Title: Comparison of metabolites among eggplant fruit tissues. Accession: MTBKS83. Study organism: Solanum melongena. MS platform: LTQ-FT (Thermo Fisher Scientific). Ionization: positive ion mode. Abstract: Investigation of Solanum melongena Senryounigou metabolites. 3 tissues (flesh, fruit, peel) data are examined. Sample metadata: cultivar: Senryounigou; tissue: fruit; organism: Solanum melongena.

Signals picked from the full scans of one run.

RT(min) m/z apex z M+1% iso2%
40.01 709.499 1.9e3 - - -
40.01 707.487 1.3e3 - - -
40.01 1124.739 1.2e3 - - -
40.01 708.487 1.1e3 - - -
40.01 707.504 9.0e2 - - -
40.01 724.422 8.3e2 - - -
40.01 714.438 7.1e2 - - -
40.06 728.523 2.6e3 - - -
40.06 710.468 7.0e2 - - -
40.10 1119.596 8.3e2 - - -
40.15 1132.655 1.0e3 - - -
40.15 726.527 9.8e2 - - -
40.15 810.851 8.4e2 - - -
40.15 377.032 7.1e2 - - -
40.15 1118.936 6.6e2 - - -
40.19 1132.706 1.5e3 - - -
40.19 1123.764 1.1e3 - - -
40.19 708.400 8.8e2 - - -
40.19 810.481 5.7e2 - - -
40.24 702.507 2.2e3 - - -
40.24 304.641 1.4e3 - - -
40.24 554.345 1.0e3 - - -
40.24 626.279 9.7e2 - - -
40.24 1120.820 7.3e2 - - -
40.24 709.430 7.2e2 - - -
40.28 266.232 1.7e3 - - -
40.28 810.942 1.5e3 - - -
40.28 378.050 9.5e2 - - -
40.28 708.452 7.9e2 - - -
40.33 378.039 2.6e3 - - -
40.33 551.352 2.3e3 - - -
40.33 1124.709 1.8e3 - - -
40.33 378.043 1.4e3 - - -
40.33 710.503 1.1e3 - - -
40.37 781.558 1.2e3 - - -
40.37 810.897 1.1e3 - - -
40.37 1133.837 1.1e3 - - -
40.37 685.449 7.4e2 - - -
40.37 117.589 6.5e2 - - -
40.42 378.016 2.2e3 - - -
40.42 1123.733 1.6e3 - - -
40.42 611.288 1.2e3 - - -
40.42 724.457 1.1e3 - - -
40.42 1101.826 8.8e2 - - -
40.42 378.052 6.9e2 - - -
40.46 686.484 2.3e3 - - -
40.46 707.398 1.3e3 - - -
40.46 743.486 1.1e3 - - -
40.46 1124.594 9.8e2 - - -
40.46 810.349 9.7e2 - - -
40.46 376.054 8.7e2 - - -
40.46 236.179 6.0e2 - - -
40.51 524.299 2.2e3 - - -
40.51 1120.755 1.4e3 - - -
40.51 1102.789 1.3e3 - - -
40.51 1133.709 1.2e3 - - -
40.51 710.450 8.1e2 - - -
40.51 714.474 7.6e2 - - -
40.51 1119.604 7.6e2 - - -
40.55 707.432 2.2e3 - - -
40.55 724.528 8.4e2 - - -
40.55 377.028 6.5e2 - - -
40.60 541.282 1.5e3 - - -
40.60 376.018 1.5e3 - - -
40.60 1123.510 1.3e3 1 62 -
40.60 308.001 1.1e3 - - -
40.60 740.524 1.1e3 - - -
40.60 810.394 1.0e3 - - -
40.60 729.527 9.8e2 - - -
40.60 559.845 8.2e2 - - -
40.65 707.416 1.5e3 - - -
40.69 470.357 1.2e3 - - -
40.69 391.289 8.9e2 - - -
40.69 833.471 7.1e2 - - -
40.72 708.504 9.3e2 - - -
40.72 707.496 7.8e2 - - -
40.72 188.017 7.4e2 - - -
40.83 970.623 2.7e3 - - -
40.83 1140.702 1.6e3 - - -
40.83 708.436 1.3e3 - - -
40.83 811.442 1.2e3 - - -
40.86 521.287 1.2e3 - - -
40.90 1494.504 3.0e3 - - -
40.90 973.686 2.8e3 - - -
40.90 1139.614 2.4e3 1 84 -
40.90 1119.779 2.1e3 - - -
40.90 454.259 1.6e3 - - -
40.90 521.398 1.1e3 - - -
40.90 610.297 9.7e2 - - -
40.93 173.442 3.0e3 - - -
40.93 260.180 2.4e3 - - -
40.93 973.662 2.4e3 1 98 -
40.93 1257.839 2.2e3 - - -
40.93 1133.793 2.0e3 - - -
40.93 260.184 2.0e3 - - -
40.93 1039.762 2.0e3 - - -
40.93 1141.708 1.9e3 - - -
40.93 260.182 1.8e3 - - -
40.93 1142.661 1.7e3 - - -
40.93 260.152 1.7e3 - - -
40.93 173.439 1.5e3 - - -
40.93 379.043 1.1e3 - - -
40.96 173.447 2.8e3 3 54 -
40.96 519.820 2.2e3 - - -
40.96 235.177 2.2e3 - - -
40.96 227.150 2.1e3 - - -
40.96 173.441 2.0e3 - - -
40.96 173.446 2.0e3 - - -
40.96 173.440 2.0e3 - - -
40.96 519.831 1.6e3 - - -
40.96 1132.651 1.4e3 - - -
40.96 173.438 1.2e3 - - -
40.96 227.138 1.1e3 - - -
40.99 1160.751 2.7e3 - - -
40.99 173.448 2.4e3 - - -
40.99 173.448 2.4e3 - - -
40.99 293.211 2.3e3 - - -
40.99 260.153 2.2e3 - - -
40.99 454.320 1.5e3 - - -
41.02 173.449 2.3e3 - - -
41.02 520.419 2.0e3 - - -
41.02 1039.792 1.7e3 - - -
41.02 130.081 1.5e3 - - -
41.02 260.659 1.5e3 - - -
41.02 1120.754 1.4e3 - - -
41.05 1132.706 2.4e3 1 86 -
41.05 1226.754 1.3e3 - - -
41.08 1139.698 2.4e3 - - -
41.08 378.015 2.1e3 - - -
41.08 1118.643 2.0e3 - - -
41.08 1121.729 1.5e3 - - -
41.08 1226.855 1.4e3 - - -
41.08 1132.830 1.0e3 - - -
41.08 521.258 1.0e3 - - -
41.15 1118.774 2.6e3 - - -
41.18 304.641 1.2e3 - - -
41.22 726.527 1.0e3 - - -
41.22 609.318 1.0e3 - - -
41.26 540.614 3.2e3 - - -
41.26 480.308 2.9e3 - - -
41.26 1101.617 1.6e3 - - -
41.26 377.033 7.2e2 - - -
41.30 710.518 1.0e3 - - -
41.30 738.528 9.7e2 - - -
41.30 1118.599 9.2e2 - - -
41.34 378.016 2.0e3 - - -
41.34 609.229 1.1e3 - - -
41.34 711.532 5.5e2 - - -
41.38 1124.709 2.6e3 - - -
41.38 707.487 1.8e3 1 56 -
41.38 609.267 1.8e3 - - -
41.38 709.499 1.7e3 - - -
41.38 810.942 1.3e3 - - -
41.38 935.649 1.2e3 - - -
41.38 1102.536 1.0e3 - - -
41.38 1103.755 6.5e2 - - -
41.42 625.291 6.1e2 - - -
41.47 687.496 2.3e3 - - -
41.47 1101.831 1.2e3 - - -
41.47 708.435 1.1e3 - - -
41.47 249.206 1.1e3 - - -
41.47 1124.512 9.7e2 - - -
41.47 810.894 9.1e2 - - -
41.47 724.421 8.7e2 - - -
41.47 708.419 7.1e2 - - -
41.52 189.015 8.0e2 - - -
41.56 469.354 2.4e3 - - -
41.56 266.232 1.2e3 - - -
41.56 851.548 1.1e3 - - -
41.56 1124.558 9.9e2 - - -
41.61 707.432 2.0e3 - - -
41.61 595.472 1.6e3 - - -
41.61 784.586 1.1e3 - - -
41.61 1102.581 1.1e3 - - -
41.61 738.545 7.2e2 - - -
41.61 781.571 6.1e2 - - -
41.66 727.529 1.4e3 - - -
41.66 304.634 1.2e3 - - -
41.66 710.504 9.9e2 - - -
41.66 708.401 6.3e2 - - -
41.70 378.016 1.8e3 - - -
41.70 1123.557 1.5e3 - - -
41.70 1124.598 1.1e3 - - -
41.70 610.261 9.9e2 - - -
41.70 726.544 9.6e2 - - -
41.70 724.466 8.8e2 - - -
41.70 610.297 8.5e2 - - -
41.70 833.496 8.0e2 - - -
41.70 376.053 7.4e2 - - -
41.70 117.589 7.0e2 - - -
41.70 354.737 5.3e2 - - -
41.75 378.039 3.1e3 - - -
41.75 850.545 2.7e3 - - -
41.75 309.998 7.9e2 - - -
41.75 236.180 6.0e2 - - -
41.79 728.523 3.1e3 - - -
41.79 584.418 1.6e3 - - -
41.79 1123.762 1.4e3 - - -
41.79 835.521 8.9e2 - - -
41.79 1119.557 7.3e2 - - -
41.84 583.415 2.4e3 - - -
41.84 707.476 2.0e3 - - -
41.84 782.572 8.9e2 - - -
41.84 740.546 7.5e2 - - -
41.84 710.519 7.4e2 - - -
41.88 724.457 1.1e3 1 49 -
41.88 710.450 9.2e2 - - -
41.93 551.854 1.6e3 - - -
41.93 1123.735 1.5e3 - - -
41.93 1123.596 1.4e3 - - -
41.93 1123.815 1.1e3 - - -
41.93 833.472 1.1e3 - - -
41.93 405.197 8.2e2 - - -
41.93 780.471 7.3e2 - - -
41.97 559.353 1.1e3 - - -
41.97 702.471 6.1e2 - - -
42.02 709.516 1.7e3 - - -
42.02 380.038 1.6e3 - - -
42.02 551.357 1.1e3 - - -
42.06 541.282 2.2e3 - - -
42.06 378.016 1.9e3 - - -
42.06 609.243 1.1e3 - - -
42.06 1132.569 8.8e2 - - -
42.06 540.592 6.1e2 - - -
42.10 236.184 2.3e3 - - -
42.10 1132.706 1.8e3 - - -
42.10 376.019 1.8e3 - - -
42.10 811.920 1.5e3 - - -
42.10 1140.744 1.3e3 - - -
42.10 610.298 9.3e2 - - -
42.14 433.235 2.7e3 - - -
42.14 1124.710 2.1e3 - - -
42.14 709.448 1.6e3 - - -
42.14 380.042 1.4e3 - - -
42.14 1133.833 1.3e3 - - -
42.14 1132.657 1.0e3 - - -
42.14 559.343 9.2e2 - - -
42.14 189.015 8.0e2 - - -
42.17 521.304 1.6e3 - - -
42.17 810.962 1.4e3 - - -
42.17 379.044 6.1e2 - - -
42.22 1119.779 2.2e3 1 47 -
42.22 520.394 1.5e3 - - -
42.22 521.380 1.4e3 - - -
42.22 520.272 1.3e3 - - -
42.22 260.673 1.3e3 - - -
42.22 810.349 1.0e3 - - -
42.22 1119.863 8.7e2 - - -
42.22 520.252 6.3e2 - - -
42.26 260.175 2.2e3 2 51 -
42.26 260.174 1.7e3 - - -
42.26 260.159 1.7e3 - - -
42.26 1139.740 1.7e3 - - -
42.26 1118.629 1.6e3 1 69 -
42.26 266.232 1.3e3 - - -
42.26 1139.785 1.1e3 - - -
42.29 391.284 2.5e3 - - -
42.29 1139.698 2.3e3 1 74 -
42.29 377.041 2.1e3 - - -
42.29 521.306 1.9e3 - - -
42.29 1139.570 1.8e3 - - -
42.29 260.157 1.8e3 - - -
42.29 1494.503 1.5e3 - - -
42.29 173.443 1.4e3 - - -
42.29 260.178 1.3e3 - - -
42.29 188.017 1.0e3 - - -
42.33 480.308 3.1e3 - - -
42.33 520.282 2.1e3 - - -
42.33 520.378 2.1e3 - - -
42.33 260.160 1.9e3 - - -
42.33 1128.614 1.7e3 - - -
42.33 378.016 1.7e3 - - -
42.33 260.667 1.6e3 - - -
42.33 260.162 1.5e3 - - -
42.33 260.180 1.3e3 - - -
42.33 173.444 1.3e3 - - -
42.33 1135.748 1.1e3 - - -
42.33 376.007 5.8e2 - - -
42.36 755.567 1.7e3 - - -
42.36 522.357 1.3e3 - - -
42.44 1118.852 1.4e3 - - -
42.48 376.019 1.7e3 - - -
42.48 833.567 9.8e2 - - -
42.48 780.578 8.7e2 - - -
42.48 810.829 8.5e2 - - -
42.48 710.518 8.2e2 - - -
42.52 378.039 2.6e3 - - -
42.52 707.476 2.1e3 - - -
42.52 724.513 9.3e2 - - -
42.52 609.366 5.1e2 - - -
42.56 1124.711 2.4e3 - - -
42.56 736.477 1.7e3 - - -
42.56 1120.694 1.1e3 - - -
42.59 709.499 1.7e3 - - -
42.59 1140.571 1.4e3 - - -
42.64 707.416 1.4e3 - - -
42.64 708.435 1.3e3 - - -
42.64 740.489 9.8e2 - - -
42.64 1124.558 8.7e2 - - -
42.64 710.469 7.6e2 - - -
42.68 376.019 1.8e3 - - -
42.68 707.398 1.4e3 - - -
42.68 709.515 1.3e3 - - -
42.68 405.197 6.6e2 - - -
42.77 378.051 1.1e3 - - -
42.77 726.495 1.0e3 - - -
42.77 1132.570 7.9e2 - - -
42.77 685.450 6.1e2 - - -
42.77 1139.524 5.0e2 - - -
42.81 1124.738 1.5e3 - - -
42.81 1101.639 1.5e3 - - -
42.81 1133.790 1.3e3 - - -
42.81 625.249 6.7e2 - - -
42.86 469.354 1.9e3 - - -
42.86 609.268 1.6e3 - - -
42.86 833.544 8.3e2 - - -
42.91 709.465 1.5e3 - - -
42.91 1123.597 1.5e3 - - -
42.91 738.519 1.2e3 - - -
42.91 740.546 7.7e2 - - -
42.95 780.472 8.2e2 - - -
42.95 1126.690 8.0e2 - - -
42.95 780.599 7.2e2 - - -
42.95 709.416 7.0e2 - - -
42.99 1123.708 2.7e3 - - -
42.99 737.534 1.0e3 - - -
42.99 1139.553 8.1e2 - - -
43.04 378.015 2.0e3 - - -
43.04 1123.509 1.5e3 1 55 -
43.04 376.011 5.5e2 - - -
43.08 236.184 2.8e3 - - -
43.08 381.036 2.2e3 - - -
43.08 1102.797 1.3e3 - - -
43.08 780.514 1.2e3 - - -
43.08 189.015 7.8e2 - - -
43.08 736.426 7.3e2 - - -
43.08 938.549 6.8e2 - - -
43.13 736.456 2.6e3 1 45 -
43.13 595.472 1.7e3 - - -
43.13 266.232 1.4e3 - - -
43.13 368.242 1.3e3 - - -
43.13 1118.898 7.4e2 - - -
43.13 726.494 5.4e2 - - -
43.17 736.548 2.1e3 - - -
43.17 1102.836 1.1e3 - - -
43.17 559.343 1.0e3 - - -
43.17 368.237 9.7e2 - - -
43.17 737.420 8.6e2 - - -
43.17 377.033 6.5e2 - - -
43.22 1121.733 1.6e3 - - -
43.22 1119.640 1.5e3 - - -
43.22 955.529 1.1e3 - - -
43.22 737.440 8.7e2 - - -
43.26 781.558 2.6e3 - - -
43.26 338.342 2.2e3 - - -
43.26 376.019 1.8e3 - - -
43.26 955.559 1.2e3 - - -
43.26 955.498 1.0e3 - - -
43.26 810.387 9.7e2 2 97 -
43.26 1124.599 8.9e2 - - -
43.26 609.243 7.2e2 - - -
43.30 614.500 1.8e3 - - -
43.30 614.461 1.7e3 - - -
43.30 811.920 1.7e3 - - -
43.30 736.437 9.6e2 - - -
43.34 775.496 2.0e3 1 51 -
43.34 613.445 1.9e3 - - -
43.34 380.038 1.5e3 - - -
43.34 573.325 1.1e3 - - -
43.34 937.502 1.1e3 - - -
43.34 559.844 8.0e2 - - -
43.39 377.041 2.5e3 - - -
43.39 613.432 1.8e3 - - -
43.39 376.048 1.6e3 - - -
43.39 959.571 1.3e3 - - -
43.39 188.017 1.1e3 - - -
43.39 368.247 9.4e2 - - -
43.39 776.521 9.4e2 - - -
43.39 387.763 7.6e2 - - -
43.43 736.530 3.2e3 - - -
43.43 954.494 2.3e3 - - -
43.43 590.330 2.1e3 - - -
43.43 775.561 1.8e3 1 68 -
43.43 775.579 1.6e3 - - -
43.43 555.273 1.2e3 - - -
43.43 306.748 7.6e2 - - -
43.48 613.508 3.3e3 1 42 -
43.48 954.636 2.6e3 - - -
43.48 654.510 2.1e3 - - -
43.48 573.291 1.5e3 - - -
43.48 1118.599 1.4e3 - - -
43.48 573.282 1.4e3 - - -
43.48 306.735 1.3e3 - - -
43.48 573.318 1.3e3 - - -
43.48 573.272 1.1e3 - - -
43.48 613.420 9.8e2 - - -
43.48 780.583 6.6e2 - - -
43.52 738.497 2.5e3 - - -
43.52 1132.832 1.7e3 1 84 -
43.52 1101.533 1.6e3 1 67 -
